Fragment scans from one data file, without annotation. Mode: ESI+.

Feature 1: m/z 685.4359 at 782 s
121.101: 8, 136.125: 11, 253.177: 22, 411.307: 12, 423.322: 14, 424.314: 17, 453.362: 13, 551.418: 12, 581.496: 6, 651.526: 12, 653.500: 20, 685.427: 28, 685.435: 22, 685.439: 51, 685.444: 100

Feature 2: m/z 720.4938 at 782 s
97.104: 26, 103.076: 38, 105.082: 25, 113.134: 30, 113.136: 27, 115.079: 39, 115.114: 36, 115.116: 45, 141.092: 33, 169.086: 33, 286.288: 26, 298.739: 26, 395.790: 50, 400.957: 25, 405.319: 45, 445.352: 34, 446.333: 42, 607.472: 32, 637.393: 35, 718.840: 100, 720.489: 42, 720.493: 34

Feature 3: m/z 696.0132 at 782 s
101.061: 42, 115.113: 30, 233.176: 29, 257.249: 24, 321.176: 27, 329.243: 27, 333.783: 31, 407.760: 36, 429.397: 29, 476.851: 35, 529.847: 28, 573.381: 31, 625.137: 27, 673.781: 31, 674.778: 28, 687.501: 24, 693.389: 26, 694.467: 35, 696.005: 43, 696.009: 45, 696.013: 100, 696.022: 59

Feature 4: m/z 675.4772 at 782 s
99.117: 92, 103.078: 95, 117.101: 47, 119.071: 55, 127.150: 56, 147.102: 70, 147.113: 44, 344.252: 51, 346.216: 63, 351.263: 43, 363.794: 43, 386.319: 50, 467.324: 54, 490.384: 48, 524.398: 47, 586.924: 44, 651.175: 55, 673.719: 51, 673.769: 61, 673.777: 59, 673.785: 57, 673.789: 100

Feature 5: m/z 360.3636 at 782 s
119.087: 16, 360.360: 72, 360.363: 100, 360.366: 36

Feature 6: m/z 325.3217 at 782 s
111.118: 29, 182.158: 25, 284.294: 17, 310.312: 32, 325.321: 100, 325.324: 66

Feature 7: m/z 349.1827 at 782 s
154.970: 8, 156.991: 15, 349.181: 49, 349.184: 56, 349.187: 100

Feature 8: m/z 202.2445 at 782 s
114.130: 43, 115.133: 45, 116.144: 44, 116.146: 38, 117.149: 38, 202.247: 100

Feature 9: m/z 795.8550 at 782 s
115.077: 54, 115.107: 39, 115.113: 94, 115.114: 54, 133.089: 68, 146.108: 37, 177.117: 38, 359.733: 44, 473.558: 55, 481.327: 35, 525.364: 48, 696.472: 36, 785.519: 44, 792.533: 56, 792.911: 36, 793.570: 56, 793.877: 100, 793.886: 61, 794.202: 92, 794.206: 48, 794.215: 38, 794.220: 35

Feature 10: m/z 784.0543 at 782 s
97.006: 60, 99.121: 60, 101.098: 50, 104.085: 82, 115.114: 42, 117.093: 52, 121.104: 46, 191.110: 56, 261.177: 55, 331.219: 75, 714.128: 62, 740.739: 50, 741.500: 60, 742.999: 42, 776.052: 50, 781.547: 59, 781.582: 68, 782.082: 100, 782.086: 43, 782.095: 96, 782.541: 51, 784.063: 42

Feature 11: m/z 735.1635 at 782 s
99.082: 78, 99.084: 42, 101.099: 39, 115.075: 45, 115.116: 43, 121.102: 33, 124.086: 32, 133.087: 39, 133.089: 33, 157.124: 73, 175.135: 48, 185.136: 35, 215.167: 32, 264.181: 48, 264.186: 58, 508.336: 30, 728.502: 35, 730.812: 35, 733.518: 100, 735.158: 35, 735.167: 63, 735.171: 66

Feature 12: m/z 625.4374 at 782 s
95.091: 46, 117.093: 57, 243.179: 49, 263.211: 53, 285.729: 61, 300.226: 50, 309.886: 62, 317.302: 43, 343.774: 42, 351.766: 49, 379.260: 52, 400.318: 77, 417.309: 52, 516.090: 45, 615.459: 44, 622.425: 41, 623.435: 43, 623.455: 53, 623.467: 64, 623.759: 43, 625.437: 100, 625.445: 86

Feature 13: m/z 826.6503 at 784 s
133.087: 5, 199.171: 7, 227.204: 100, 228.208: 23, 255.235: 42, 824.647: 96, 826.654: 13

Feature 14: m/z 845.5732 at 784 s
843.532: 22, 843.587: 15, 845.580: 100

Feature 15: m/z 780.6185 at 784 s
227.204: 38, 228.208: 5, 255.235: 14, 256.238: 2, 780.620: 100

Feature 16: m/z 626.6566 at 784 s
255.240: 2, 626.659: 100, 626.663: 21

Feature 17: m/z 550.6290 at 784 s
550.606: 4, 550.628: 53, 550.632: 100, 550.635: 49, 550.639: 16, 550.661: 1, 550.702: 1

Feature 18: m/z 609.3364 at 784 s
491.262: 2, 571.253: 2, 609.343: 100

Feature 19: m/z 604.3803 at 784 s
121.064: 27, 121.069: 15, 163.078: 13, 164.083: 21, 177.129: 39, 177.132: 37, 177.136: 14, 177.138: 13, 178.138: 14, 207.103: 16, 207.106: 34, 256.163: 12, 263.160: 23, 263.165: 14, 263.168: 57, 263.170: 75, 411.214: 14, 475.228: 16, 475.241: 17, 604.379: 21, 604.383: 25, 604.387: 100

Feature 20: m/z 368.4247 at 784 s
367.205: 1, 368.141: 2, 368.387: 7, 368.426: 100

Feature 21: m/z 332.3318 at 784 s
119.087: 12, 119.088: 16, 120.091: 12, 332.330: 100, 332.333: 72

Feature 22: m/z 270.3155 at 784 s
186.222: 1, 186.224: 2, 270.317: 100, 270.319: 80

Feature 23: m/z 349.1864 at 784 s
96.923: 7, 130.029: 12, 138.910: 8, 140.906: 7, 164.956: 9, 196.867: 10, 347.202: 8, 347.214: 7, 349.184: 59, 349.187: 100, 349.190: 22

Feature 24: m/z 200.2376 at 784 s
116.144: 6, 116.146: 5, 116.147: 1, 200.239: 57, 200.241: 100

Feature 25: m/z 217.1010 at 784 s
117.059: 15, 217.105: 100

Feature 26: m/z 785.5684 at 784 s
783.629: 1, 785.577: 100

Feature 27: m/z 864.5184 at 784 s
99.085: 30, 101.063: 29, 102.074: 33, 105.070: 29, 105.072: 100, 105.074: 39, 115.111: 45, 115.114: 77, 117.093: 39, 117.098: 27, 133.089: 100, 145.126: 38, 147.082: 31, 173.158: 34, 177.115: 28, 255.233: 38, 352.899: 31, 862.311: 43, 862.830: 47, 864.521: 53, 864.526: 59, 864.530: 50

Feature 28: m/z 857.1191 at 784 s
99.081: 27, 101.061: 15, 103.078: 22, 115.111: 23, 115.114: 98, 117.093: 55, 133.089: 25, 173.154: 53, 173.158: 26, 854.634: 20, 855.137: 79, 857.112: 100, 857.121: 63

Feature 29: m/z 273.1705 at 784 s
136.014: 2, 231.060: 2, 273.169: 100, 273.172: 57, 273.174: 26

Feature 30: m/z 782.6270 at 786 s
227.204: 71, 228.208: 8, 255.235: 36, 780.624: 100, 782.630: 19

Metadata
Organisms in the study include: Penicillium atramentosum, Vibrio cholerae O1 biovar El Tor
Acquired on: timsTOF fleX
Preparation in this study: LC-TIMS-MS/MS and MALDI-TIMS-qTOF imaging on a timsTOF fleX; samples at 1 mg/mL in methanol.
Method: timsTOF fleX
Study: TIMSCONVERT Raw Data LC-TIMS-MS/MS MALDI-TIMS-qTOF-DD MAALDI-TIMS-qTOF-IMS
MassIVE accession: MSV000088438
